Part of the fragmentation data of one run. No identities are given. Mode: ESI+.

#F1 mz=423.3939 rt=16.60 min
large, above 20% of base peak:
87.0556 423.3950
small, below 5%:
88.0583

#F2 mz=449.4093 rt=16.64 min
large, above 20% of base peak:
87.0556 449.4115
medium, 5-20%:
144.0808 447.3461

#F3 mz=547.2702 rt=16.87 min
large, above 20% of base peak:
547.2715
medium, 5-20%:
197.0209 376.3954 377.3999 394.4034 476.2221 504.2541 516.2512 517.2605 545.2583

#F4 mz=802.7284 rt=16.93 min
large, above 20% of base peak:
103.0392 184.0735 447.3849
medium, 5-20%:
338.3423 355.3367 373.3471 448.3870 465.3938
small, below 5%:
374.3507 465.2995

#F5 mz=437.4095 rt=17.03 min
large, above 20% of base peak:
87.0556 437.4108
small, below 5%:
88.0587

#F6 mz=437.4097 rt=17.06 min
large, above 20% of base peak:
87.0556 437.4108
small, below 5%:
88.0585

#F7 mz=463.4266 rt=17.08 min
large, above 20% of base peak:
87.0555 463.4266
small, below 5%:
461.3642

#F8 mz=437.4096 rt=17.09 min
large, above 20% of base peak:
87.0557 437.4110
medium, 5-20%:
88.0585

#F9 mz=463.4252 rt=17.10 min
large, above 20% of base peak:
87.0556 463.4268

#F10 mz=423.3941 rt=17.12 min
large, above 20% of base peak:
87.0556 423.3954
small, below 5%:
88.0589 184.0732

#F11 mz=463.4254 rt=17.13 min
large, above 20% of base peak:
87.0557 360.3265 463.4262
medium, 5-20%:
361.3300
small, below 5%:
88.0582

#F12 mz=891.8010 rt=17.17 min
large, above 20% of base peak:
87.0557 437.4113 438.4149
small, below 5%:
88.0588 184.0735 439.4179

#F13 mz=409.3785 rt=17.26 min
large, above 20% of base peak:
75.0557 87.0557 409.3794
medium, 5-20%:
184.0735

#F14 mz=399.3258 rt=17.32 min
large, above 20% of base peak:
399.3264
medium, 5-20%:
69.0701 144.0806
small, below 5%:
83.0859 105.0703 184.0724 338.3423

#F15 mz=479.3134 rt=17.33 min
large, above 20% of base peak:
479.3142
medium, 5-20%:
104.0818

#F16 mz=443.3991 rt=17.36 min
large, above 20% of base peak:
443.4005
medium, 5-20%:
144.0808 367.2999 395.2943 440.4214 441.4259
small, below 5%:
87.0557 339.3061 441.3834

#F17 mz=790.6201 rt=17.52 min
large, above 20% of base peak:
104.1073 184.0735 790.6212
medium, 5-20%:
132.1018
small, below 5%:
86.0970 125.0007 146.9814 178.1073 185.0768 788.5830

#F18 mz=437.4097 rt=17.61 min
large, above 20% of base peak:
87.0557 437.4108
small, below 5%:
88.0586

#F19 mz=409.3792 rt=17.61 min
large, above 20% of base peak:
87.0556 409.3802
medium, 5-20%:
75.0556 151.0751 184.0742

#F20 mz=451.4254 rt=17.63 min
large, above 20% of base peak:
87.0558 451.4266
small, below 5%:
88.0586

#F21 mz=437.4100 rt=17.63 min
large, above 20% of base peak:
87.0557 437.4111
small, below 5%:
88.0588

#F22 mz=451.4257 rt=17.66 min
large, above 20% of base peak:
87.0557 451.4270
small, below 5%:
88.0586

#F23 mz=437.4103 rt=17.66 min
large, above 20% of base peak:
87.0557 437.4111
small, below 5%:
88.0586

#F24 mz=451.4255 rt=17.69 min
large, above 20% of base peak:
87.0558 451.4268
small, below 5%:
88.0585

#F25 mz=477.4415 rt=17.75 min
large, above 20% of base peak:
87.0556 477.4418
medium, 5-20%:
474.3961

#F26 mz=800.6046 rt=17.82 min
large, above 20% of base peak:
184.0737
medium, 5-20%:
104.1071 185.0771 798.6049 800.6058
small, below 5%:
125.0000 132.1020 766.2606 796.6191 797.6247

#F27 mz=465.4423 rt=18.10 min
large, above 20% of base peak:
87.0557 465.4418
small, below 5%:
88.0586

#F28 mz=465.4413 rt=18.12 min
large, above 20% of base peak:
87.0557 465.4421
small, below 5%:
88.0582

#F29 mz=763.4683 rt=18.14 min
large, above 20% of base peak:
184.0734
medium, 5-20%:
104.1070 349.2745 760.6118 761.6163 763.4709
small, below 5%:
86.0961 124.9994 132.1019 185.0759

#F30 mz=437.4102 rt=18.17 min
large, above 20% of base peak:
87.0557 437.4108
small, below 5%:
88.0590

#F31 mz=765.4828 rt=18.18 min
large, above 20% of base peak:
184.0736 765.4865
medium, 5-20%:
104.1076 552.3503 762.6268 763.4709 763.6302
small, below 5%:
125.0006 132.1020 185.0764

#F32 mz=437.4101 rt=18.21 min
large, above 20% of base peak:
87.0557 437.4112
small, below 5%:
88.0583

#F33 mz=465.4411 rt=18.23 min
large, above 20% of base peak:
87.0557 465.4418
small, below 5%:
88.0584

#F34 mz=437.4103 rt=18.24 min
large, above 20% of base peak:
87.0558 437.4110
small, below 5%:
88.0583 435.3447

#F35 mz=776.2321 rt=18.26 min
large, above 20% of base peak:
73.0472 184.0733 223.0640 281.0516 299.0617 355.0703 359.0298 371.1016 372.1027 445.1217

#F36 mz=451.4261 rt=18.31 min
large, above 20% of base peak:
87.0557 104.0822 449.3398 451.4271

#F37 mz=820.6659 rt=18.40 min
large, above 20% of base peak:
104.1072 132.1017 184.0735 820.6668
medium, 5-20%:
105.1104 178.1077 185.0762 818.6507

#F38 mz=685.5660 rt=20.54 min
large, above 20% of base peak:
315.2682 316.2716
medium, 5-20%:
179.1428 287.2372 685.5678
small, below 5%:
151.1109 259.2036 288.2404 317.2752

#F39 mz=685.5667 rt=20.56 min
large, above 20% of base peak:
315.2685 316.2718
medium, 5-20%:
179.1433 287.2369 685.5660
small, below 5%:
73.0473 151.1121 288.2413

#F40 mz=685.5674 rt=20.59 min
large, above 20% of base peak:
287.2366 315.2682 316.2718
medium, 5-20%:
179.1435 288.2395 685.5654
small, below 5%:
221.0831 341.0181 355.0708 429.0882

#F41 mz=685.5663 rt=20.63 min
large, above 20% of base peak:
287.2371 315.2682 316.2713
medium, 5-20%:
151.1120 179.1424 288.2404 685.5682

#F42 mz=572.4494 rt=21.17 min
large, above 20% of base peak:
138.0372 232.1149 316.2091 317.2126
medium, 5-20%:
107.0857 166.0686 191.1797
small, below 5%:
220.1152 233.1197

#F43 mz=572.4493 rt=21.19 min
large, above 20% of base peak:
232.1151 316.2090 317.2128
medium, 5-20%:
107.0854 138.0365 318.2079
small, below 5%:
126.0365 166.0685 191.1787 233.1174

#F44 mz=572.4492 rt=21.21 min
large, above 20% of base peak:
316.2087 317.2127
medium, 5-20%:
107.0854 138.0370 232.1152
small, below 5%:
126.0363 166.0685 191.1784 318.2077

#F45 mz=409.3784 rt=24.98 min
large, above 20% of base peak:
87.0553 409.3781
medium, 5-20%:
221.1745 250.1766
small, below 5%:
184.0726

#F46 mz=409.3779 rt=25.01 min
large, above 20% of base peak:
87.0551 409.3778
small, below 5%:
88.0569 221.1754 250.1770

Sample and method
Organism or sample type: Callyspongia (sponge)
Study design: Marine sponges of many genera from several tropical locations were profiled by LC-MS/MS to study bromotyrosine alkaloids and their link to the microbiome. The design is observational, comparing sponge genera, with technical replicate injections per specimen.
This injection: material: frozen sponge tissue; extract: dichloromethane-methanol (1:1); setting: Solomon Islands; method: C18 reversed phase, positive ESI, Bruker ImpactII Qq-TOF
Project: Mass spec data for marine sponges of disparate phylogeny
